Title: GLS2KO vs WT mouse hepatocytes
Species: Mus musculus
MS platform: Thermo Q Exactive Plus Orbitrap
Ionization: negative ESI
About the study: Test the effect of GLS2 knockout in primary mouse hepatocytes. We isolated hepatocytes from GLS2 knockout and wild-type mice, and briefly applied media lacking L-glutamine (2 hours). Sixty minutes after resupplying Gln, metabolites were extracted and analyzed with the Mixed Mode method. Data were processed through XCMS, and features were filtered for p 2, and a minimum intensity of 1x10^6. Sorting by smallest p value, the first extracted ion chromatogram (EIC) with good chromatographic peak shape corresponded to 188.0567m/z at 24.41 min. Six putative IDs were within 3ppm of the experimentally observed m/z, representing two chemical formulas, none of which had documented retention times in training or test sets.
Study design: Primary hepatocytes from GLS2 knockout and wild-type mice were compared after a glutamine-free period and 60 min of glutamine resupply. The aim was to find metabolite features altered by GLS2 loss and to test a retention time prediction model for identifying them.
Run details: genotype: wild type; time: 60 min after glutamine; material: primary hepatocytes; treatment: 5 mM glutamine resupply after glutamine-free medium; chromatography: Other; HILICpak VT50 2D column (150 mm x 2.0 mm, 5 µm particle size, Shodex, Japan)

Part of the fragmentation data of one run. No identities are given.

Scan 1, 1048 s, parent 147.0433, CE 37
102.0563:26 103.0596:100 129.0392:50

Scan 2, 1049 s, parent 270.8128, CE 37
126.9054:100 270.8130:2

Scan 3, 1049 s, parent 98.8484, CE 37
82.9543:100

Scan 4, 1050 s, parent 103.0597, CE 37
59.0139:100 65.0835:6 77.0473:6 103.0595:70

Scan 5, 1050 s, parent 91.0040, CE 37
67.5912:66 72.8334:100 81.2805:67 81.5395:65

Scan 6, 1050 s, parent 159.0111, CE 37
101.0055:54 113.9658:3 131.9193:3 159.0110:100

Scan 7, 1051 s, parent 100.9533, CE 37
84.9514:100

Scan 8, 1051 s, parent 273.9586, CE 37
57.4003:85 59.4605:100 70.0339:86 72.5664:91 270.8151:96

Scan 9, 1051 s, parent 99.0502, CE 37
82.9544:100

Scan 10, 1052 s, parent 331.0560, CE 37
102.0562:29 121.0849:2 128.0359:19 146.0464:100

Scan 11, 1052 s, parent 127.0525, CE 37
126.9053:100

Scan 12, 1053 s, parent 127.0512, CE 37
126.9053:100 127.0486:1

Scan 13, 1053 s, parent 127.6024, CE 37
72.0984:97 82.0302:100 108.9131:53

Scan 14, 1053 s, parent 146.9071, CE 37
102.0563:27 103.0597:100 129.0393:48

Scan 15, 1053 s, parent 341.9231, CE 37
63.2202:2 82.7341:3 83.2132:3 95.3934:2 104.2073:2 104.2144:3 126.9053:100 127.4777:3 213.2037:3

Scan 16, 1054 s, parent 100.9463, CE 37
84.9514:4 100.9464:100

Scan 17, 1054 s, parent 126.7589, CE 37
126.9053:100 127.0499:1

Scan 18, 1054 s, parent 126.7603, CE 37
126.9053:100 127.0517:1

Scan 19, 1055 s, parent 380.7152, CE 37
126.9053:100 380.7155:11

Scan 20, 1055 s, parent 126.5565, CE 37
126.9053:100 127.0494:1

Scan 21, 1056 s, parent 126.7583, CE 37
126.9053:100 127.0486:1

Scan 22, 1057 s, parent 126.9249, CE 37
126.9055:100

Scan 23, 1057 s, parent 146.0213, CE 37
102.0564:100 128.0358:46

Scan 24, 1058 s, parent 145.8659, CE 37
71.0873:3 102.0563:100 128.0357:40

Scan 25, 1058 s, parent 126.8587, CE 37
126.9054:100

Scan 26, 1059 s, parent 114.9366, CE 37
54.6278:3 70.7915:4 71.4668:3 72.4269:4 81.8423:3 114.9366:100

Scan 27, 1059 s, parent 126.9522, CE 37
126.9054:100 127.0491:1

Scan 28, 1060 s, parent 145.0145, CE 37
59.2669:52 72.1103:100 110.9350:54 116.3248:55 128.4346:59

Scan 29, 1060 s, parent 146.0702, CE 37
102.0564:100 128.0357:39

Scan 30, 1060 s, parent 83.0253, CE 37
64.2613:7 77.9334:7 83.0255:100

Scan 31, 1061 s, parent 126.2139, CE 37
50.3900:21 59.9847:19 71.8901:53 79.8630:25 87.1235:22 126.2165:100

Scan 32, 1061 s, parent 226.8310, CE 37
57.0157:4 70.0117:4 86.9429:4 99.9261:83 146.0471:7 150.8815:4 168.0284:5 226.8308:100

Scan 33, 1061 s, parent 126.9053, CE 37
126.9053:100 127.0492:1

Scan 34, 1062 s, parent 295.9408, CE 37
126.9053:100 146.0462:5 295.9406:6

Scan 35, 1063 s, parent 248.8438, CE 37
98.9492:100 126.9054:8 168.0285:2 248.8445:22

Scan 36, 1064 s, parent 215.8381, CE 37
55.7422:2 57.6303:2 68.5627:2 74.7352:2 86.2733:2 91.4587:2 126.9053:43 164.1975:2 215.8384:100

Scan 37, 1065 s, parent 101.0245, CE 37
84.9515:100

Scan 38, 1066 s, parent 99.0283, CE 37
82.9544:100

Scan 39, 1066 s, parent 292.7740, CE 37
126.9052:100 292.7737:30

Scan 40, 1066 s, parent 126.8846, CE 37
126.9053:100

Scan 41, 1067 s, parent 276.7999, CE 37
126.9053:100 276.7999:85

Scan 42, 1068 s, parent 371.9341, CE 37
126.9052:100

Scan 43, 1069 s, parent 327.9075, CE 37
126.9054:100

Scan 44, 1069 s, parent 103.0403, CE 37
59.0139:100 103.0401:8

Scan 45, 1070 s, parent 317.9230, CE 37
71.2682:3 71.2722:2 126.9054:100

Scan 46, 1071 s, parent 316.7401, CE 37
126.9055:33 128.0361:3 128.9859:4 146.0463:7 147.0496:7 169.0313:3 197.2428:4 211.9993:4 316.7400:100

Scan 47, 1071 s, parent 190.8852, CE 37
51.0049:4 162.8924:5 174.8902:42 190.8853:100

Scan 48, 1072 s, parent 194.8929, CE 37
126.9053:100 194.8937:2

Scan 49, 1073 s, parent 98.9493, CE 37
82.9544:5 98.9493:100

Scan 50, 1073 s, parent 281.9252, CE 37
88.0406:7 126.9054:100 132.0304:22 281.9252:9

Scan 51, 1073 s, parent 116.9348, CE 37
64.9632:6 73.0296:100 99.0087:8 116.9352:95

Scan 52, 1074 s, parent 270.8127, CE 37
126.9053:100

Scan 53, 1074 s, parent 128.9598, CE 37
51.5503:75 70.7424:62 72.3304:100 97.3896:79 97.6389:75 102.6644:68

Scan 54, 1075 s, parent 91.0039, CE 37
53.3482:72 54.8242:60 72.8322:100 78.0495:70

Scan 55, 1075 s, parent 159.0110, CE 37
101.0054:48 130.0704:3 159.0109:100

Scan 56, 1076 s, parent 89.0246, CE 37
51.8210:42 58.1627:42 60.0011:41 68.1558:41 70.7382:41 71.6708:43 89.0243:100

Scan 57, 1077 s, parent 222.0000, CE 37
71.0139:23 111.0065:2 154.0126:100 190.8280:2 222.0007:9

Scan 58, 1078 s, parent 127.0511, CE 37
126.9053:100

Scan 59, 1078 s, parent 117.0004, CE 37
72.2165:5 73.0296:100 81.6235:6 88.6228:6

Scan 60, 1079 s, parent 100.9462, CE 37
57.0344:1 84.9514:4 100.9463:100

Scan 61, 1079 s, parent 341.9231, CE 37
71.1347:16 78.7035:2 90.2774:2 90.4932:2 97.3890:3 109.6029:2 126.9052:100 218.1468:2 256.4852:2 260.4012:2

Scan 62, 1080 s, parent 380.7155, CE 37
126.9054:100 380.7157:12

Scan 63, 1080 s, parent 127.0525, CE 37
126.9054:100 127.0494:1

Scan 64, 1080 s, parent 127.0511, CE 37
126.9054:100 127.0500:1

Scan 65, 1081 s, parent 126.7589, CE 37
126.7595:1 126.9054:100 127.0476:1

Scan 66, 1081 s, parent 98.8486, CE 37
82.9544:100

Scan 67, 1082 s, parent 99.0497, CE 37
82.9544:100

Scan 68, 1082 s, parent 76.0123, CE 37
54.8229:12 71.3065:67 76.0122:100

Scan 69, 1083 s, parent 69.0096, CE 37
58.9434:50 69.0095:100

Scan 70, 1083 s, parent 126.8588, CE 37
126.9053:100

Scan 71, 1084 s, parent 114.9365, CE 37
71.0143:5 72.5826:7 93.2662:4 114.9365:100

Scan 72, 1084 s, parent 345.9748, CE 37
56.9492:14 100.9464:100 114.0120:14 143.1728:16 247.0197:14 293.1633:18 315.0681:17

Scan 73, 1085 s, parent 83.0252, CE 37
52.6523:5 57.3142:4 67.5525:5 68.9336:5 71.2033:15 71.2073:23 77.8438:5 83.0253:100

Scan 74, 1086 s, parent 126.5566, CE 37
126.9054:100
